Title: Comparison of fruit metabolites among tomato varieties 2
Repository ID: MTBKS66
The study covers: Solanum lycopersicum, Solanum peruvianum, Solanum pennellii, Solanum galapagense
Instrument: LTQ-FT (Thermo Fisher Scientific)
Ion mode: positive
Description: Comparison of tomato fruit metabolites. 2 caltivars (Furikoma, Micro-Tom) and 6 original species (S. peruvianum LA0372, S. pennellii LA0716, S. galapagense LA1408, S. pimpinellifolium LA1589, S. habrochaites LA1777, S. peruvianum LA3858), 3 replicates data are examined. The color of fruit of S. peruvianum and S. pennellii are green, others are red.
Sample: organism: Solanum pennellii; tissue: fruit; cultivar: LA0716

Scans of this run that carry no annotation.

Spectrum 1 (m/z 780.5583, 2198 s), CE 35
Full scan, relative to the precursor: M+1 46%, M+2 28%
strong (>30%): 500.3978 502.1172 518.3804
medium (5-30%): 245.8545 312.9220 362.2798 396.3816 468.4550 488.0459 519.4203 520.8123 541.0379 551.1000 551.7798 595.4839 597.5363 599.0086 663.5754 671.9738 680.2314 694.3538 698.5113 721.2738 728.3663
weak (<5%): 473.3244 667.6556 739.2425

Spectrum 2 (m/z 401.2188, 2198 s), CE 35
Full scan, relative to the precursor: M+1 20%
strong (>30%): 299.1371 317.1864
medium (5-30%): 151.0838 196.9406 211.0576 215.1161 229.2788 313.2162 318.0244 325.4021 343.2255 356.2514 359.8979 365.4128 383.1594 386.1537
weak (<5%): 218.0473 226.9441 255.1895 262.0349 268.1889 295.0293 297.1644 302.2418 306.9483 315.1273 357.3556 364.0758 382.2672 386.8869

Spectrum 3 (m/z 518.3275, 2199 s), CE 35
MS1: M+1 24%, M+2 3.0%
strong (>30%): 184.1567 500.3252

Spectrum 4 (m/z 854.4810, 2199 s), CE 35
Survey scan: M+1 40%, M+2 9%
strong (>30%): 264.1193 553.5432 642.5078 740.6867 752.4824 810.7956 836.4296
medium (5-30%): 282.0373 395.0598 475.9621 495.2457 576.4302 594.1389 630.6255 645.4070 671.2102 674.6276 680.2649 692.4877 734.3273 738.2027 766.6142 768.5769 770.2396 795.2713 798.1270 807.8316 818.4630 822.1763 822.9291 835.7481 837.4182
weak (<5%): 299.0957 707.1099

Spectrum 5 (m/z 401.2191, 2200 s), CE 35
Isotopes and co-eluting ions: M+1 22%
strong (>30%): 299.2521 317.0708
medium (5-30%): 127.0857 211.0288 213.0118 313.2988 383.1793
weak (<5%): 263.3082 302.0510 312.3757 315.1573 318.2860 330.4062 342.2233

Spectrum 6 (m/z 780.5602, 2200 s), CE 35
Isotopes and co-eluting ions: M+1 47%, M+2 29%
strong (>30%): 500.3780 502.4014 518.4338 520.1964 568.2531 597.2639
medium (5-30%): 476.8350 522.3503 524.3643 551.3027 576.2341 595.3101 615.0573 645.4590 697.4163 721.2596

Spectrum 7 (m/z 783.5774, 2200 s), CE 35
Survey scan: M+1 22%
strong (>30%): 502.3952 503.2895 520.3961 521.2971 558.8117 668.9808
medium (5-30%): 487.0267 583.3134 697.4217 723.9464

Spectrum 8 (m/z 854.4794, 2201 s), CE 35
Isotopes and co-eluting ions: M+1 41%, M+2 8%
strong (>30%): 539.3135 560.7390 637.3358 642.6003 657.3813 700.2220 701.2774 752.2452 772.1039 773.0395 822.4122 836.3424
medium (5-30%): 260.2067 305.2026 362.2089 462.0897 476.8068 479.1694 530.2748 567.3301 586.4236 607.4736 671.6824 734.3568 748.4869 775.9426 786.4206 804.2299 810.5165

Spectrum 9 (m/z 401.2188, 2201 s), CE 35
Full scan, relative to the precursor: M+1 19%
strong (>30%): 299.1276 313.2481 317.1536
medium (5-30%): 127.1516 196.7738 211.1105 294.8941 358.3087
weak (<5%): 130.9624 202.0037 225.2502 229.0890 262.1288 285.1092 318.1705 323.6757 345.8961 355.2383 359.8432

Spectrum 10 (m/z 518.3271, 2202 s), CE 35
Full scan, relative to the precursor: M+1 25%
strong (>30%): 184.1322 500.3044

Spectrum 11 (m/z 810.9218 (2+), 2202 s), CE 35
strong (>30%): 680.0641 736.5447
medium (5-30%): 666.0828 680.8331 722.5537 737.3934 787.8157 788.5817 793.2389 1065.4180 1164.5498 1165.5009 1221.4532
weak (<5%): 308.1161 727.7652 728.4710 793.8947 994.4977 995.4200 1066.4771 1222.5735

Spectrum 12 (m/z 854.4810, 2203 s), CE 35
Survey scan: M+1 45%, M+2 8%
strong (>30%): 264.2073 463.4958 507.3461 551.4379 630.9659 710.8627 734.1359 736.4730 752.1285 779.1422 836.3963
medium (5-30%): 309.0630 440.3187 505.2352 520.7214 524.1562 575.5486 601.0449 609.4380 612.3233 668.6432 681.4359 686.3416 696.0513 734.7918 738.3875 749.0313 755.0845 786.5685 795.5883 835.5450 837.5427

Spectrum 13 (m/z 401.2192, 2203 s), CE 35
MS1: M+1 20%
strong (>30%): 126.9846 210.8709 299.1171 313.0402 317.1292
medium (5-30%): 197.0057 214.9330 229.0776 234.9155 239.2379 267.1469 271.3273 280.8673 285.2449 291.2714 301.1801 318.1401 331.3040 332.2468 355.8409 360.1570 378.1447 383.0791 385.9713 392.4286
weak (<5%): 175.1277 224.8834 243.1265 273.0144 357.2708

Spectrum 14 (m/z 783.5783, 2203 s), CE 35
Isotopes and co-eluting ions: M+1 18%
strong (>30%): 502.3841 503.3832 600.2258 765.2527
medium (5-30%): 335.3746 416.6752 519.5842 521.0964 539.5886 611.6057 642.7521 700.8941 731.7029

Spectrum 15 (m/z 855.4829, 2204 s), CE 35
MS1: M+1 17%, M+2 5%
strong (>30%): 578.6070 599.6877 629.3474 701.4589 710.0132 711.2773 723.8129 752.6680 753.4324 773.3786 781.8845 837.4215
medium (5-30%): 264.2820 506.9628 529.5028 595.5994 656.3485 675.4476 681.4227 682.5065 694.5503 715.4382 727.3073 775.5297 800.6673 809.3289 838.5655

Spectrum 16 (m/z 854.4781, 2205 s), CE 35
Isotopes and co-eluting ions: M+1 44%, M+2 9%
strong (>30%): 410.8813 598.3452 612.4826 715.4959 752.3450 766.3101 782.6097 822.5882
medium (5-30%): 292.8991 383.3715 530.2380 551.5707 593.7508 639.6132 656.4683 681.0688 681.7004 696.9937 713.4922 722.2857 733.2050 734.1176 767.0138 834.4921 836.2295
weak (<5%): 762.7833

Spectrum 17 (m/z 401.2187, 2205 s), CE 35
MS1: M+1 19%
strong (>30%): 127.0744 299.1652 313.0881
medium (5-30%): 196.9294 210.9444 229.2323 303.2283 311.2495 317.0446 318.1805 328.1055 341.2054 372.3547 382.8440 386.2215 387.3715 391.9332
weak (<5%): 145.0895 252.1339 269.0638 274.1927 285.1947 297.0293 307.2463 314.9218 330.9442 357.2274 360.1077

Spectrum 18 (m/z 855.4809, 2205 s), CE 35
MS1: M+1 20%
strong (>30%): 717.1722 718.9515 736.1057
medium (5-30%): 264.1989 265.1612 329.1439 399.3347 447.3206 468.8206 474.9911 503.4238 537.2907 538.8795 555.2723 575.5908 595.1796 645.3788 646.3290 647.9943 652.5175 681.3818 727.6915 756.9677 781.1794 818.8536 837.3344 838.1539
weak (<5%): 700.5960

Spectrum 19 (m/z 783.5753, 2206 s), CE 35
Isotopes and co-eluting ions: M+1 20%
strong (>30%): 502.4033 503.4730 521.4549 559.0833 655.5419
medium (5-30%): 520.3061 553.3334 599.3473 600.1349 611.5566 680.2808 698.3762 710.5085 751.8055 764.8975

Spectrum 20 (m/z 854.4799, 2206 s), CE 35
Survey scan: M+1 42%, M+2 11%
strong (>30%): 692.5048 752.3542 836.0908 836.9697
medium (5-30%): 247.1005 264.2069 347.6548 501.6094 502.4558 535.5305 561.6882 615.5618 669.4108 675.1348 684.6660 687.0911 689.4016 714.9659 734.3604 763.3520 780.6294 800.2563 813.3217 837.6057
weak (<5%): 476.4644

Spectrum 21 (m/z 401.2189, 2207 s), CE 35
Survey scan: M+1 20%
strong (>30%): 127.0085 299.2133 313.1169
medium (5-30%): 196.9688 211.1395 232.1970 285.1745 317.0421 318.0191 357.3622 383.2951 386.9982
weak (<5%): 225.1829 281.3340 324.6821 354.1573 356.1402 359.7971 367.8801 384.2577

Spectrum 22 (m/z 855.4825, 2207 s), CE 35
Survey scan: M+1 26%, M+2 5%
strong (>30%): 359.0369 606.5843 696.7028 750.7789 753.2424 837.1129 838.5652
medium (5-30%): 295.2187 563.8404 577.2907 584.5855 629.5355 671.6329 693.5987 713.3835 717.3818 719.6378 749.3974 756.9962 761.5827 781.5359 812.1628 839.8626

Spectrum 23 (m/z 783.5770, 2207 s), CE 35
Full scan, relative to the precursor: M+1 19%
strong (>30%): 502.3055 503.3162 521.4346
medium (5-30%): 443.4213 519.0942 520.3209 553.4943 573.0965 614.9384 695.2599 711.7164
weak (<5%): 302.2173 594.4603 642.7234

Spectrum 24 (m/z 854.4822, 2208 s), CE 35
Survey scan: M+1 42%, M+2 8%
strong (>30%): 264.0330 348.0410 598.4600 699.7484 752.1655 771.9283 780.7217 821.9637 835.2104 836.1788
medium (5-30%): 399.0120 580.2572 586.3758 596.1316 655.3281 656.3970 658.6884 680.1187 693.3597 754.7092 756.5798 766.2835 808.5307

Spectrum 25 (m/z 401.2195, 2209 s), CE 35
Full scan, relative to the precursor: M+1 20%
strong (>30%): 127.1079 197.0525 285.0279 299.0399 313.1805
medium (5-30%): 211.1333 215.2036 316.6767 317.3467 331.1719 373.2571 383.3831 386.1042 387.8921
weak (<5%): 119.1157 130.9818 289.2280 307.0681 326.1989 351.8342 360.1238

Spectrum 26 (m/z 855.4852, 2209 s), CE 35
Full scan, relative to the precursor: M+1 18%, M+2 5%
strong (>30%): 411.1190 541.4732 625.4291 629.3484 749.4919 753.2798 767.3419 781.4456 837.0207
medium (5-30%): 483.1421 497.7251 566.4356 594.3410 639.4571 646.0428 670.4070 675.4358 686.4858 692.2007 693.5401 717.7042 718.3154 739.2086 776.4910 799.0061 835.0037 837.7968

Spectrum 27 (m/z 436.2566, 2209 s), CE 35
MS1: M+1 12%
strong (>30%): 313.1540 400.9347
medium (5-30%): 299.1802 400.1802
weak (<5%): 284.9885

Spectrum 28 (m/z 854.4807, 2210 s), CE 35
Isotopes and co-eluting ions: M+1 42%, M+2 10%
strong (>30%): 303.3357 348.2920 480.1757 540.4441 561.7414 644.9744 682.2349 692.4554 752.0164 756.5352 765.9660 836.3408
medium (5-30%): 278.1821 357.1784 460.2048 646.4340 674.7319 682.9233 691.6074 723.6330 725.3959 734.5447 750.3315 776.1631 789.3980 792.6469

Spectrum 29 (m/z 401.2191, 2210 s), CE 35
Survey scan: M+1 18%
strong (>30%): 299.2171 313.2013
medium (5-30%): 127.1093 131.0077 197.0465 211.0916 317.1177 325.3767 337.0412 341.2095 383.3121 386.8800
weak (<5%): 270.9473 285.0696 303.1858 317.9996 322.3780 339.1943 342.0736 385.2290 391.8631

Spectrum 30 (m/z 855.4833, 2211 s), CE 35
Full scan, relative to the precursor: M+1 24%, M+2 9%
strong (>30%): 253.1780 283.2750 348.0371 362.6836 393.4681 575.4420 598.6068 657.5505 692.9256 716.7432 724.7880 753.4335 780.0034 781.3983 787.2968 800.5112 810.4167 811.2151 823.6134 831.8100 833.5842 837.4559
medium (5-30%): 315.3465 320.9892 483.0847 522.1482 563.4276 615.3881 637.1276 672.2678 693.7011 717.9945 735.6910 767.0032 774.9498 793.2394

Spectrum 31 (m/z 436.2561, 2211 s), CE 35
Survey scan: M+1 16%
strong (>30%): 313.1286 400.8502
medium (5-30%): 299.0787 400.2360

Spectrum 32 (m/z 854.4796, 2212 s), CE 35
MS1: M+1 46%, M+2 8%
strong (>30%): 734.8688 752.5486 810.8216 836.4576
medium (5-30%): 256.2874 264.2922 529.6201 576.2920 628.3428 629.0737 650.5876 656.5328 675.2761 677.6469 687.1990 692.3630 720.0633 720.8359 733.7772 766.4686 799.3774 834.1708 837.4046
weak (<5%): 268.3121 502.3138 561.8553 608.2745 622.3691 653.7353 674.3282 813.7387 826.2216

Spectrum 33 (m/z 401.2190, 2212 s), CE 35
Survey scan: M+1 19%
strong (>30%): 285.2645 299.1843 313.2182 317.1142
medium (5-30%): 130.9369 153.1890 197.1944 201.1319 211.0852 225.0409 240.2977 290.2668 311.3718 341.2861 344.1805 344.9817 360.2213 368.1874 373.2395 383.4468 392.0154
weak (<5%): 193.2122 215.2198 248.8655 257.1377 268.9953 270.7846

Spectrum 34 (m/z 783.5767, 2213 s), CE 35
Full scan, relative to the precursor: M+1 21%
strong (>30%): 502.4437 520.3639
medium (5-30%): 443.2748 503.5167 521.5713 620.4361
weak (<5%): 600.4182

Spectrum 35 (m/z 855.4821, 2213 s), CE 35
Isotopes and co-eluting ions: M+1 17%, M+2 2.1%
strong (>30%): 837.3859
medium (5-30%): 264.1671 478.1458 479.7285 537.2547 546.4523 565.2038 615.0659 645.7692 647.4955 670.4206 681.5119 689.6631 693.1568 696.9565 716.0357 717.2338 724.9761 752.7018 753.3549 781.4193 808.7142 814.8691
weak (<5%): 539.2184 657.1560 735.5383 772.5457 775.3288 783.2834

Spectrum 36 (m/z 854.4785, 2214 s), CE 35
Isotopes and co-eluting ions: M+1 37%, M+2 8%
strong (>30%): 692.4134 758.7763 836.4981
medium (5-30%): 264.1500 310.0443 478.9710 500.4059 645.3826 668.8848 674.3472 707.4466 708.1868 715.1732 730.0323 753.7800 766.3116 809.9777 837.5817
weak (<5%): 348.4318 434.4266 440.0463 448.9119 814.0651 818.3948

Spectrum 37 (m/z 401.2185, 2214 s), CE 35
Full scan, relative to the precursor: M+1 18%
strong (>30%): 285.1478 299.2508 313.1225 317.0623
medium (5-30%): 131.1163 197.1239 202.2136 210.9427 214.8743 278.1757 294.9893 307.2911 311.2523 325.2958 327.0725 331.0268 338.9977 343.8623 360.1702 365.2805 370.7630 383.0661
weak (<5%): 143.1514 149.1794 209.0348 226.1513 229.2574 304.9749 322.3473 337.2081 341.1155 355.2973

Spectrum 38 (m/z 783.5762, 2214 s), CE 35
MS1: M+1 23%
strong (>30%): 502.5527 503.3533 520.2584 683.3336
medium (5-30%): 440.1312 521.4478 525.8287 599.1827 739.7585

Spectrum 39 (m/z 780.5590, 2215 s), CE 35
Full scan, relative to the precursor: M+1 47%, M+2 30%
strong (>30%): 500.3397 502.3174 518.2944 520.3115 649.6061
medium (5-30%): 438.0013 441.4850 484.0895 580.3595 597.4186 618.5259 652.4843 688.4119 697.7004 759.8610 763.4827
weak (<5%): 249.0548 690.6690

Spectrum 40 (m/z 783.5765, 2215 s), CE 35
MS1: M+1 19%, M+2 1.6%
strong (>30%): 443.4276 502.3596 503.2787 520.2763 521.3605
medium (5-30%): 522.4731 554.4196 599.5472 600.5324 614.9587 624.4833 628.5967 644.5385 685.8286 701.8615 723.3928 729.3702 739.3448 765.5411
